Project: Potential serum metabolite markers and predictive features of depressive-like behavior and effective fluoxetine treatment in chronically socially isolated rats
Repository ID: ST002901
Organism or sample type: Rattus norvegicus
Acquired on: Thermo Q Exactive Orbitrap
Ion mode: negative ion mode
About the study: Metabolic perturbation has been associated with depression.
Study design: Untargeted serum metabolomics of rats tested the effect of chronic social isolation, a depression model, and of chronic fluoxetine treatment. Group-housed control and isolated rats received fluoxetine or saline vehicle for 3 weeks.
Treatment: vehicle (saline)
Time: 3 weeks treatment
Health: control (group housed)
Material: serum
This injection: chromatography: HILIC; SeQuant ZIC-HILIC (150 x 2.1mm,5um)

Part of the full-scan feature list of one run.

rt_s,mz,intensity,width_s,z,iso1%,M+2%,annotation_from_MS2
8,89.0252,5.1e6,17,-,-,-,
15,61.9882,1.9e6,48,-,-,-,
44,89.0250,5.8e6,21,-,-,-,
47,244.9083,1.2e6,10,-,-,-,
47,246.9054,1.1e6,10,-,-,-,
51,293.1792,2.6e7,14,1,15,-,C14H29O4S-
51,309.1737,2.2e6,10,1,14,-,
51,337.2053,1.2e6,14,-,-,-,
51,367.2156,1.1e6,10,-,-,-,C17H35O6S-
51,381.2314,8.4e5,14,-,-,-,
57,230.9972,8.4e7,10,-,-,-,
57,151.0411,1.3e7,13,-,-,-,
57,325.1843,6.6e6,13,-,-,-,C18H29O3S-
57,311.1687,5.2e6,10,-,-,-,C17H27O3S-
57,339.1997,2.0e6,10,-,-,-,
57,335.2228,1.5e6,10,-,-,-,
57,217.0180,1.5e6,10,-,-,-,
61,129.0571,1.3e7,13,-,-,-,
61,453.2857,5.3e6,17,-,-,-,cholic acid; C24H40O5 [M+HCOO]-
61,112.9870,4.1e6,10,-,-,-,
61,279.1238,3.7e6,13,-,-,-,C15H19O5-
61,181.0879,3.6e6,17,-,-,-,
61,131.0726,3.3e6,13,-,-,-,
61,117.0571,3.2e6,17,-,-,-,
61,178.0518,2.2e6,17,1,8,-,
61,137.0256,2.2e6,13,-,-,-,
61,165.0566,1.8e6,23,-,-,-,
61,375.1844,1.4e6,17,-,-,-,
61,159.0673,1.4e6,20,-,-,-,
61,297.1528,1.3e6,10,-,-,-,
61,351.2176,1.2e6,13,1,23,-,
61,137.0984,7.8e5,17,-,-,-,
61,153.0568,7.5e5,20,-,-,-,
61,245.0126,6.5e5,10,-,-,-,
64,89.0250,1.0e7,17,-,-,-,
64,197.8086,1.9e6,10,-,-,-,
64,195.8116,1.6e6,14,-,-,-,
64,91.0043,1.1e6,10,-,-,-,
64,291.0662,9.8e5,14,-,-,-,
64,885.5501,9.3e5,10,1,52,-,
67,149.9956,1.9e6,14,-,-,-,
71,185.1191,3.5e6,10,1,11,-,
71,141.1297,8.7e5,14,-,-,-,
71,311.2229,8.1e5,10,-,-,-,
71,265.1445,7.6e5,10,-,-,-,C15H21O4-
74,187.1348,1.1e6,14,-,-,-,
74,335.2230,9.6e5,14,1,20,-,
78,61.9883,3.3e6,24,-,-,-,
78,159.1037,1.0e6,14,-,-,-,
78,181.0880,9.1e5,14,-,-,-,
78,103.0411,6.0e5,24,-,-,-,
78,229.1448,6.0e5,13,-,-,-,
81,271.2279,8.0e5,13,-,-,-,C16H31O3-
81,145.0784,6.6e5,13,-,-,-,
84,129.0571,6.2e7,10,1,7,-,
84,117.0571,2.3e7,10,-,-,-,
84,137.0256,1.6e7,10,1,9,-,
84,165.0566,7.5e6,13,1,10,-,
84,131.0725,6.5e6,13,-,-,-,
84,145.0518,4.2e6,10,-,-,-,
84,158.0833,2.8e6,13,-,-,-,
84,71.0139,2.4e6,10,-,-,-,
84,179.0359,2.0e6,10,-,-,-,
84,187.0983,1.3e6,13,-,-,-,
84,104.0445,1.3e6,10,-,-,-,
84,83.0255,1.1e6,10,-,-,-,
84,201.1140,9.7e5,10,1,12,-,
84,437.2908,9.2e5,10,-,-,-,C25H41O6-
88,161.0465,1.4e6,13,-,-,-,
91,465.3040,8.1e6,10,-,-,-,
91,265.1478,7.9e6,19,-,-,-,
91,279.1634,7.5e6,10,-,-,-,
91,293.1792,5.9e6,13,-,-,-,C14H29O4S-
91,245.0124,2.4e6,10,-,-,-,
94,89.0250,1.1e9,13,1,2,1,
94,230.9971,4.7e8,10,1,9,-,
94,201.0234,2.8e8,10,-,-,-,
94,151.0410,6.5e7,10,1,9,-,C8H7O3-
94,112.9869,2.3e7,10,-,-,-,
94,178.0518,1.8e7,10,-,-,-,
94,121.0671,7.3e6,16,-,-,-,
94,167.0358,3.8e6,19,-,-,-,
94,325.1841,3.2e6,16,-,-,-,
94,311.1684,3.0e6,16,-,-,-,
94,189.0776,1.3e6,13,-,-,-,
94,110.9771,1.2e6,13,-,-,-,
94,119.0515,9.1e5,20,-,-,-,
94,453.2856,7.5e5,20,-,-,-,
97,130.0522,9.4e6,10,-,-,-,
97,131.0362,6.8e6,10,-,-,-,
97,147.0674,6.0e6,13,1,5,-,
97,329.0270,4.2e6,10,-,-,-,
97,175.0620,1.8e6,16,-,-,-,
97,87.0094,1.6e6,33,-,-,-,
97,160.0413,1.5e6,13,-,-,-,
97,118.9054,1.3e6,13,-,-,-,
97,116.9085,1.1e6,13,-,-,-,
97,89.0195,7.3e5,13,-,-,-,
97,89.0467,6.3e5,16,-,-,-,
97,295.1296,6.1e5,16,-,-,-,
101,115.0413,2.7e6,13,1,9,-,
104,133.0518,1.0e7,13,1,6,1,
104,204.0670,2.9e6,16,-,-,-,
104,225.0442,1.0e6,10,-,-,-,
107,218.1038,3.8e7,13,-,-,-,
107,173.9874,5.4e6,10,-,-,-,
107,129.0206,2.8e6,13,-,-,-,
107,281.0988,1.5e6,10,-,-,-,
107,337.0387,6.3e5,10,-,-,-,C15H13O7S-
111,333.0074,2.4e6,13,1,17,-,C15H9O7S-
111,61.9882,1.3e6,39,-,-,-,
111,188.0935,8.0e5,16,-,-,-,
114,321.0437,3.7e6,13,1,16,-,
114,231.0777,2.0e6,10,-,-,-,
114,89.0227,7.9e5,29,-,-,-,
117,89.0250,1.4e8,19,-,-,-,
117,277.0595,2.4e6,10,-,-,-,
117,241.0833,1.5e6,20,-,-,-,
117,304.0785,7.3e5,13,-,-,-,
124,117.0207,4.0e7,13,1,4,-,
124,73.0296,9.4e6,13,1,4,-,
130,75.0090,1.1e6,13,1,2,-,
130,61.9883,6.1e5,19,-,-,-,
133,116.0366,2.0e6,13,-,-,-,
133,157.9019,7.6e5,13,-,-,-,
136,211.0288,7.2e6,13,1,6,4,
140,89.0250,8.2e7,16,-,-,-,
140,298.9786,6.1e6,13,1,11,34,
140,161.0465,2.1e6,13,1,6,10,C6H9O5-
140,242.9968,2.1e6,13,-,-,-,C9H7O6S-
143,222.0810,3.6e6,10,-,-,-,
146,181.0515,6.3e6,10,1,9,-,
146,233.0128,1.3e6,27,-,-,-,C8H9O6S-
146,217.0180,1.2e6,13,1,7,5,
146,217.0528,7.6e5,20,-,-,-,
146,251.0595,7.4e5,13,-,-,-,C9H15O6S-
146,135.0464,6.7e5,10,-,-,-,
149,89.0250,6.5e7,17,-,-,-,
149,188.0031,4.0e6,13,1,6,-,
149,146.0470,5.8e5,10,-,-,-,
153,160.0625,2.1e6,10,1,6,-,
153,635.4532,5.7e5,17,1,41,9,
156,89.0249,5.7e7,13,-,-,-,
156,103.0411,6.7e5,23,-,-,-,
160,87.0093,2.8e6,30,-,-,-,
160,607.4217,2.6e6,17,1,38,8,
160,273.0728,8.5e5,10,-,-,-,
160,227.0679,6.2e5,13,-,-,-,
160,263.0440,5.7e5,13,-,-,-,
163,579.3908,8.6e6,17,1,35,7,C33H55O8-
163,61.9882,1.5e6,20,-,-,-,
163,204.9817,1.1e6,13,1,5,-,
163,642.3863,6.4e5,13,1,40,-,
163,615.3674,6.0e5,17,1,36,26,
163,142.0520,5.8e5,20,1,6,-,
163,256.0651,5.7e5,17,1,12,6,
166,87.0094,4.1e6,29,-,-,-,
166,133.0519,1.8e6,23,1,6,-,
166,115.0050,8.1e5,16,-,-,-,
166,230.9971,6.2e5,33,-,-,-,
169,551.3586,2.7e6,13,1,32,7,
169,90.0284,2.1e6,43,1,1,-,
169,217.0180,1.1e6,13,1,9,4,C8H9O5S-
176,128.0366,3.0e7,19,1,0,1,
176,273.0075,1.9e7,16,1,10,4,
176,242.9970,5.7e6,13,1,9,4,C9H7O6S-
176,182.0468,2.9e6,16,1,9,-,
176,226.0184,1.7e6,13,1,10,3,
176,129.0400,1.7e6,16,1,3,-,
176,193.0512,1.6e6,16,1,11,-,
176,257.0780,1.3e6,16,1,9,-,
176,84.9517,1.2e6,13,-,-,-,
176,119.0515,8.3e5,13,1,6,-,
176,464.3014,7.9e5,16,1,30,7,
176,138.0572,6.8e5,16,1,9,-,
179,239.9976,4.7e6,13,1,9,4,C9H6NO5S-
179,514.0115,1.5e6,13,1,21,9,
179,268.9972,1.4e6,13,1,7,4,
179,160.0414,1.4e6,13,-,-,-,
179,215.1043,1.2e6,13,1,10,-,C9H16N2O4 [M-H]-
179,134.0504,8.3e5,19,-,-,-,
182,160.0448,3.0e6,13,-,-,-,
182,164.0519,8.2e5,13,-,-,-,
182,315.0477,7.8e5,13,1,15,9,
182,161.0466,7.4e5,16,-,-,-,
192,89.0250,4.4e7,23,-,-,-,
192,245.0125,4.5e6,29,1,9,4,
198,110.9771,1.9e6,19,-,-,-,
205,126.9063,7.5e7,13,-,-,-,
205,242.9969,3.6e6,23,1,9,-,C9H7O6S-
208,89.0250,1.1e8,13,1,3,1,
208,128.0366,1.5e7,16,1,5,-,
208,261.0072,8.0e6,16,1,8,4,
208,226.0183,5.7e6,13,1,9,4,
208,297.0978,4.7e6,19,1,13,-,
208,160.0447,2.4e6,10,-,-,-,
208,115.0050,2.3e6,13,-,-,-,
208,621.4011,1.7e6,13,1,42,-,
208,197.0323,1.5e6,10,-,-,-,
208,229.0389,1.1e6,13,-,-,-,
208,161.0464,9.3e5,16,-,-,-,
208,112.9870,7.2e5,52,-,-,-,
208,171.0421,6.7e5,19,-,-,-,
211,119.0362,5.2e7,13,1,4,1,
211,87.0093,3.1e7,13,1,3,1,
211,246.9918,1.9e7,16,1,9,4,
211,61.9882,9.9e6,16,-,-,-,
211,333.0074,2.4e6,16,1,17,-,
211,167.0358,2.3e6,13,1,12,-,
211,129.0570,2.1e6,13,1,8,-,
211,133.0518,1.9e6,16,-,-,-,
211,103.0411,9.5e5,19,-,-,-,
211,225.0882,9.3e5,13,-,-,-,C10H13N2O4-
211,126.9371,8.8e5,19,-,-,-,
211,361.0531,8.1e5,13,-,-,-,
211,325.0927,7.3e5,13,-,-,-,
211,117.0207,7.2e5,19,-,-,-,
211,89.0228,7.0e5,16,-,-,-,
211,128.9343,6.1e5,19,-,-,-,
211,75.0089,5.9e5,9,-,-,-,
211,92.0351,5.9e5,19,-,-,-,
211,181.0515,5.9e5,13,-,-,-,
215,216.9817,5.5e8,13,1,7,4,
215,189.0413,7.8e7,13,1,8,1,
215,194.0465,6.0e7,13,1,9,-,4-Hydroxyhippuric acid; C9H9NO4 [M-H]-
215,137.0255,3.2e7,13,1,4,1,
215,242.0132,1.6e7,13,1,9,5,
215,275.0230,6.3e6,13,1,12,4,Dihydro-ferulic acid sulfate; C10H12O7S [M-H]-
215,172.9921,4.0e6,13,1,9,4,
215,138.0289,2.7e6,13,1,8,-,
215,389.0990,2.6e6,10,-,-,-,
215,150.0570,2.3e6,13,1,7,-,
215,93.0353,1.8e6,13,1,7,-,
215,129.0206,1.8e6,13,-,-,-,
215,174.0177,1.6e6,13,-,-,-,
215,100.0049,1.3e6,13,-,-,-,
215,273.0074,1.2e6,13,-,-,-,
215,210.0085,1.0e6,16,-,-,-,
215,96.9610,1.0e6,13,-,-,-,
215,122.9771,6.4e5,19,-,-,-,
215,230.9973,6.3e5,16,-,-,-,
215,79.9566,6.1e5,16,-,-,-,
215,162.0570,5.7e5,13,-,-,-,
218,89.0250,7.9e7,42,1,0,1,
218,61.9882,9.0e6,19,-,-,-,
218,407.0287,8.1e5,10,-,-,-,
231,146.0470,4.5e6,16,1,5,-,
231,188.0572,2.1e6,16,1,8,-,
237,61.9882,1.6e7,16,-,-,-,
237,187.0427,1.3e6,36,1,8,-,
237,217.0528,1.2e6,36,1,7,1,
237,247.0631,1.2e6,26,1,7,1,
237,265.0676,6.7e5,13,1,10,-,
237,88.0410,5.7e5,13,1,3,-,
244,146.9671,8.6e5,23,-,-,-,
247,61.9882,2.6e7,10,1,0,1,
250,175.0256,1.1e6,16,-,-,-,
254,147.0310,1.4e6,43,1,5,-,C5H7O5-
257,498.2895,3.3e6,20,1,28,3,
257,258.9917,2.0e6,20,1,9,4,
260,119.0362,2.3e6,20,1,5,1,
267,216.9816,2.7e6,20,1,7,4,
270,89.0251,3.0e7,13,-,-,-,
270,327.0722,2.4e6,20,1,15,3,
270,87.0094,1.6e6,36,-,-,-,
273,540.0814,1.2e6,16,1,26,4,
280,212.0029,3.6e7,20,1,9,5,
280,425.0118,1.6e6,20,1,16,9,
280,672.0748,9.2e5,16,1,31,17,
283,231.9923,2.4e6,20,1,6,4,C7H6NO6S-
286,563.0546,5.9e5,13,1,24,-,
296,174.0416,1.5e6,20,1,7,-,
300,87.0093,1.5e6,43,-,-,-,
300,90.0283,9.8e5,49,-,-,-,
303,254.9819,1.9e7,23,1,6,4,C6H7O9S-
313,187.0732,2.3e6,20,1,7,1,
313,105.0205,2.0e6,33,-,-,-,
313,281.0546,1.5e6,17,1,10,30,
313,245.0780,1.1e6,17,1,9,1,
313,291.0834,8.7e5,17,1,12,-,
313,308.0735,6.2e5,17,1,11,2,
320,61.9882,1.9e6,33,-,-,-,
326,89.0250,2.5e7,13,-,-,-,
326,277.0022,6.0e5,23,1,9,4,C9H9O8S-
330,279.0389,6.2e6,17,1,10,32,
330,306.0579,2.5e6,17,1,9,2,
330,227.9977,1.3e6,23,1,9,4,
333,243.0623,8.1e6,17,1,10,1,
333,289.0677,3.8e6,17,1,11,2,
333,222.9923,3.2e6,20,1,6,5,C6H7O7S-
333,333.0940,1.1e6,17,1,12,-,
333,467.0610,8.2e5,17,1,17,-,
333,349.0888,6.6e5,17,1,14,2,
336,484.0665,6.3e5,13,1,22,-,
340,239.9976,6.5e6,20,1,9,4,
340,230.9971,6.9e5,20,1,9,5,
340,160.0414,5.8e5,20,-,-,-,
343,180.0345,1.4e6,20,1,6,4,C5H10NO4S-
346,514.2839,9.3e5,17,1,29,4,
346,173.0575,5.9e5,20,1,6,3,
349,326.1245,1.3e6,17,1,16,2,
356,145.0782,2.3e6,17,1,10,-,
356,105.0205,2.3e6,43,-,-,-,
356,512.2683,1.9e6,14,1,28,-,C26H42NO7S-
356,61.9882,1.8e6,93,-,-,-,
356,90.0283,9.8e5,17,-,-,-,
363,217.0834,2.5e6,17,1,9,1,
363,473.1450,1.1e6,13,1,24,-,
366,292.1402,4.1e6,20,1,12,2,
366,234.0080,7.5e5,13,1,9,-,
366,585.2875,6.9e5,17,1,28,7,
366,172.0989,6.0e5,20,1,8,-,
370,355.1357,1.2e6,23,1,13,2,
370,89.0238,5.8e5,36,-,-,-,
376,232.9764,1.6e6,13,1,6,4,C7H5O7S-
376,349.1138,6.0e5,16,1,15,-,
386,188.9871,1.9e6,13,1,5,4,
386,149.0465,1.7e6,10,1,14,-,
389,514.2841,3.2e6,13,1,28,3,
393,236.0487,1.1e6,13,1,13,31,
393,91.0043,6.8e5,53,-,-,-,
396,89.0250,3.5e7,49,1,3,-,
396,417.1194,6.2e6,10,1,22,4,
396,175.0256,2.0e6,126,1,6,1,
396,87.0094,1.8e6,16,-,-,-,
396,218.9973,1.0e6,13,-,-,-,
396,581.1876,5.8e5,13,-,-,-,
399,209.0673,2.1e7,13,1,8,1,
399,199.0386,1.2e7,13,1,6,32,
399,61.9883,4.5e6,20,-,-,-,
399,105.0205,3.1e6,16,1,3,-,
399,226.0573,1.5e6,13,1,6,2,
399,253.0930,1.2e6,13,1,10,-,
399,289.0387,6.8e5,10,-,-,-,
399,112.9870,6.5e5,46,-,-,-,
399,213.9766,6.3e5,10,2,17,-,
399,119.0363,6.2e5,20,-,-,-,
402,216.0993,7.7e5,16,1,8,-,C8H15N3O4 [M-H]-
406,89.0250,3.8e7,46,-,-,-,
412,140.9875,8.0e5,13,-,-,-,
416,90.0284,1.2e6,17,-,-,-,
419,885.5503,2.6e6,13,1,48,14,
419,213.9765,2.6e6,13,2,16,-,
419,514.2840,2.4e6,10,1,29,3,
419,857.5190,1.4e6,17,1,51,21,
426,240.0187,1.5e6,13,1,5,4,
426,833.5188,8.1e5,17,1,47,23,
432,90.0283,9.6e5,20,-,-,-,
442,112.9870,7.4e5,33,-,-,-,
449,166.0189,7.8e6,16,1,4,4,
449,171.0785,9.3e5,20,1,7,-,
452,205.9791,6.3e6,16,2,16,-,
452,457.2360,1.5e6,16,1,25,4,
455,412.9642,9.2e5,16,1,16,6,
455,433.2359,6.8e5,20,1,23,-,C21H39O7P [M-H]-
458,89.0250,3.9e7,46,1,0,-,
458,80.9171,2.0e7,10,-,-,-,
458,230.9876,9.6e5,13,-,-,-,
458,232.9855,9.2e5,13,1,5,-,
458,91.0043,8.8e5,59,-,-,-,
458,197.0673,7.1e5,13,-,-,-,
458,151.0622,5.8e5,13,-,-,-,
462,451.0067,5.7e5,13,-,-,-,
465,78.9192,3.8e7,10,-,-,-,
465,294.6885,5.2e6,20,1,5,97,
465,375.6048,3.9e6,20,-,-,-,
465,177.8704,3.6e6,10,-,-,-,
465,160.8440,3.1e6,10,-,-,-,
465,377.6027,2.2e6,20,-,-,-,
465,298.6843,2.0e6,17,1,3,13,
465,292.6906,1.8e6,20,1,9,-,
465,179.8684,1.8e6,10,-,-,-,
465,175.8724,1.8e6,10,-,-,-,
465,158.8460,1.6e6,10,-,-,-,
465,162.8420,1.5e6,10,-,-,-,
465,274.8223,1.1e6,10,-,-,-,
465,276.8200,1.1e6,10,-,-,-,
465,373.7728,8.4e5,10,-,-,-,
465,222.7653,7.5e5,26,-,-,-,
465,300.0087,7.1e5,13,1,8,103,
465,224.7633,5.8e5,23,-,-,-,
468,331.6550,1.3e6,20,-,-,-,
468,329.6572,1.2e6,20,-,-,-,
468,274.0027,6.6e5,13,-,-,-,C9H8NO7S-
472,197.0673,6.2e5,13,1,7,6,
472,151.0622,5.9e5,13,-,-,-,
475,124.9927,1.5e7,13,1,2,-,
475,436.2833,3.2e6,13,-,-,-,C21H43NO6P-
475,112.9870,7.7e5,27,-,-,-,
478,89.0250,3.9e7,24,-,-,-,
478,500.2783,6.0e6,13,1,26,-,
478,619.2891,2.1e6,13,1,32,7,
478,336.0725,1.9e6,13,1,16,2,C15H14NO8-
478,524.2778,6.5e5,10,1,33,-,
482,480.3098,1.2e7,13,1,25,4,
482,476.2784,6.6e6,13,1,24,-,LPE 18:2; C23H44NO7P [M-H]-
482,599.3203,5.4e6,13,1,28,6,LPI 18:0; C27H53O12P [M-H]-
482,243.0624,5.3e6,10,-,-,-,C9H11N2O6-
482,478.2942,3.6e6,13,1,26,-,
482,283.0782,1.0e6,10,-,-,-,
